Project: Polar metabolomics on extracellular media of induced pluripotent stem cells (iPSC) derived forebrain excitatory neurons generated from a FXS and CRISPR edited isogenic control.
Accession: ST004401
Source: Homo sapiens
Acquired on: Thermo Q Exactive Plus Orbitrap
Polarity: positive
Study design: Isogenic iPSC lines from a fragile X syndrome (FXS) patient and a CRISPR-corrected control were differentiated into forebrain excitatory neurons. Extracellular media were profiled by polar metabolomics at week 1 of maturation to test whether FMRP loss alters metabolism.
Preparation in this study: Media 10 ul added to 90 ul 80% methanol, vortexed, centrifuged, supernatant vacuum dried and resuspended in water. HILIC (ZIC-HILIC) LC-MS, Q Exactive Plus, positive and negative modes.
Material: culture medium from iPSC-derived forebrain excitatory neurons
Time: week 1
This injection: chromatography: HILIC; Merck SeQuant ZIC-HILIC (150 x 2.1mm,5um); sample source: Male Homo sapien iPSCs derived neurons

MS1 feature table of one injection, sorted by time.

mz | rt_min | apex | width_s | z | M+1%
208.170 | 3.86 | 3.6e4 | 32 | - | -
149.060 | 3.86 | 3.5e4 | 12 | - | -
170.075 | 3.88 | 4.1e5 | 14 | - | -
170.061 | 3.88 | 1.2e5 | 9 | - | -
169.986 | 3.88 | 5.3e4 | 87 | - | -
96.081 | 3.91 | 8.6e4 | 25 | - | -
165.139 | 3.91 | 5.6e4 | 129 | - | -
229.131 | 3.91 | 4.4e4 | 7 | - | -
179.064 | 3.93 | 1.6e5 | 167 | - | -
164.093 | 3.93 | 1.4e5 | 127 | - | -
138.103 | 3.93 | 1.3e5 | 144 | - | -
405.199 | 3.93 | 1.1e5 | 83 | - | -
177.114 | 3.93 | 1.1e5 | 95 | - | -
158.040 | 3.93 | 3.7e4 | 16 | - | -
168.946 | 3.93 | 3.6e4 | 16 | - | -
137.065 | 3.95 | 4.1e5 | 58 | - | -
84.081 | 3.95 | 2.3e5 | 156 | - | -
87.092 | 3.95 | 1.4e5 | 154 | - | -
200.184 | 3.95 | 1.1e5 | 167 | - | -
176.093 | 3.95 | 7.8e4 | 61 | - | -
106.052 | 3.95 | 6.7e4 | 10 | - | -
393.297 | 3.95 | 6.6e4 | 130 | - | -
191.085 | 3.95 | 6.1e4 | 83 | - | -
159.100 | 3.95 | 5.7e4 | 72 | - | -
130.050 | 3.95 | 5.2e4 | 13 | - | -
196.108 | 3.95 | 4.7e4 | 12 | - | -
211.108 | 3.95 | 3.5e4 | 9 | - | -
113.071 | 3.98 | 4.5e5 | 147 | - | -
85.077 | 3.98 | 2.5e5 | 154 | - | -
148.087 | 3.98 | 1.9e5 | 116 | - | -
124.039 | 3.98 | 8.7e4 | 23 | - | -
377.145 | 3.98 | 6.7e4 | 23 | - | -
122.060 | 3.98 | 5.4e4 | 39 | - | -
296.051 | 3.98 | 4.3e4 | 20 | - | -
171.138 | 3.98 | 4.1e4 | 98 | - | -
169.142 | 3.98 | 4.1e4 | 22 | - | -
194.104 | 3.98 | 4.1e4 | 20 | - | -
399.127 | 3.98 | 4.0e4 | 9 | - | -
438.379 | 3.98 | 3.4e4 | 14 | - | -
214.108 | 4.00 | 8.6e4 | 43 | - | -
125.038 | 4.00 | 7.1e4 | 29 | - | -
106.053 | 4.00 | 6.6e4 | 54 | - | -
165.066 | 4.00 | 5.0e4 | 9 | - | -
118.092 | 4.00 | 4.3e4 | 28 | - | -
227.103 | 4.00 | 4.2e4 | 25 | - | -
180.077 | 4.00 | 4.0e4 | 16 | - | -
206.154 | 4.00 | 3.9e4 | 28 | - | -
192.077 | 4.00 | 3.1e4 | 28 | - | -
151.058 | 4.03 | 7.2e4 | 23 | - | -
128.090 | 4.03 | 4.5e4 | 9 | - | -
215.077 | 4.03 | 4.2e4 | 22 | - | -
129.055 | 4.03 | 4.0e4 | 38 | - | -
204.030 | 4.03 | 3.5e4 | 19 | - | -
203.184 | 4.03 | 2.8e4 | 12 | - | -
118.082 | 4.05 | 8.8e4 | 29 | - | -
217.119 | 4.05 | 5.9e4 | 22 | - | -
82.066 | 4.05 | 4.1e4 | 49 | - | -
147.055 | 4.05 | 3.6e4 | 13 | - | -
459.148 | 4.07 | 9.5e4 | 38 | - | -
229.155 | 4.07 | 9.1e4 | 35 | - | -
172.169 | 4.07 | 4.0e4 | 29 | - | -
89.108 | 4.07 | 3.8e4 | 23 | - | -
118.123 | 4.10 | 4.0e5 | 22 | - | -
207.124 | 4.10 | 3.8e4 | 16 | - | -
126.078 | 4.10 | 3.5e4 | 17 | - | -
118.082 | 4.12 | 9.7e4 | 23 | - | -
160.133 | 4.12 | 5.9e4 | 61 | - | -
132.089 | 4.12 | 3.8e4 | 19 | - | -
156.065 | 4.12 | 3.5e4 | 19 | - | -
236.092 | 4.15 | 4.4e4 | 16 | - | -
198.123 | 4.15 | 2.9e4 | 12 | - | -
139.087 | 4.17 | 1.3e5 | 111 | - | -
212.033 | 4.17 | 1.0e5 | 58 | - | -
156.102 | 4.17 | 5.9e4 | 77 | - | -
201.139 | 4.17 | 4.9e4 | 46 | - | -
153.113 | 4.17 | 4.2e4 | 64 | - | -
186.944 | 4.17 | 3.6e4 | 17 | - | -
110.060 | 4.20 | 1.1e5 | 62 | - | -
135.092 | 4.20 | 4.2e4 | 39 | - | -
121.051 | 4.20 | 4.1e4 | 15 | - | -
185.092 | 4.20 | 4.0e4 | 12 | - | -
100.087 | 4.20 | 3.8e4 | 28 | - | -
163.087 | 4.20 | 3.2e4 | 7 | - | -
102.092 | 4.22 | 1.8e5 | 162 | - | -
228.232 | 4.22 | 1.3e5 | 202 | - | -
144.077 | 4.22 | 3.6e4 | 12 | - | -
141.983 | 4.22 | 3.4e4 | 41 | - | -
128.090 | 4.22 | 3.3e4 | 9 | - | -
146.081 | 4.24 | 8.5e4 | 61 | - | -
180.088 | 4.24 | 4.1e4 | 48 | - | -
176.107 | 4.24 | 3.6e4 | 7 | - | -
237.164 | 4.24 | 3.2e4 | 16 | - | -
221.103 | 4.27 | 3.2e4 | 13 | - | -
149.060 | 4.27 | 2.8e4 | 13 | - | -
306.072 | 4.29 | 6.9e4 | 22 | - | -
146.060 | 4.29 | 3.2e4 | 15 | - | -
160.062 | 4.29 | 3.1e4 | 12 | - | -
145.134 | 4.32 | 1.3e5 | 146 | - | -
168.077 | 4.32 | 8.1e4 | 110 | - | -
479.191 | 4.32 | 3.3e4 | 7 | - | -
